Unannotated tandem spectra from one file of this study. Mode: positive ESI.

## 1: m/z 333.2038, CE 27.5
peak,m/z,Abundance
1,56.966,11
2,81.071,7
3,93.071,9
4,98.985,18
5,99.017,7
6,105.070,11
7,108.980,7
8,129.127,8
9,133.101,12
10,151.076,16
11,153.055,16
12,159.118,7
13,235.132,8
14,251.126,8
15,269.105,9
16,303.066,9
17,333.204,1000

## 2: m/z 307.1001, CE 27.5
peak,m/z,Abundance
1,99.092,30
2,112.851,9
3,143.081,14
4,157.035,11
5,274.330,10
6,307.100,1000

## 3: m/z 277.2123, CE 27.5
peak,m/z,Abundance
1,60.082,42
2,104.107,1000

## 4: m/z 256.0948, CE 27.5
peak,m/z,Abundance
1,65.989,31
2,72.081,32
3,123.055,37
4,124.059,53
5,256.095,1000

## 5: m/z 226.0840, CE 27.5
peak,m/z,Abundance
1,56.966,7
2,98.976,9
3,116.107,6
4,132.078,6
5,166.063,11
6,167.072,5
7,176.068,17
8,182.094,5
9,194.079,8
10,208.097,10
11,226.084,1000

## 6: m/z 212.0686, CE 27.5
peak,m/z,Abundance
1,212.069,1000

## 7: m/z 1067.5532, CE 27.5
peak,m/z,Abundance
1,403.194,24
2,417.214,24
3,431.182,67
4,433.242,57
5,445.198,66
6,446.208,29
7,447.217,35
8,459.215,41
9,460.225,72
10,461.234,80
11,473.237,28
12,547.271,357
13,548.274,20
14,607.292,1000
15,608.295,45

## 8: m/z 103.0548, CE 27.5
peak,m/z,Abundance
1,51.024,35
2,53.039,327
3,55.019,16
4,56.966,24
5,60.021,7
6,60.959,25
7,71.007,18
8,77.039,98
9,81.034,36
10,85.029,9
11,87.931,8
12,88.016,11
13,89.883,7
14,95.050,295
15,103.055,1000

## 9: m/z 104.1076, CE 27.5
peak,m/z,Abundance
1,58.066,60
2,59.074,16
3,60.082,557
4,104.108,1000

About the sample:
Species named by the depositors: Amorpha fruticosa
Mass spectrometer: Q Exactive
Project: Reference metabolome of Amorpha fruticosa, several tissues, redundant spectra removed
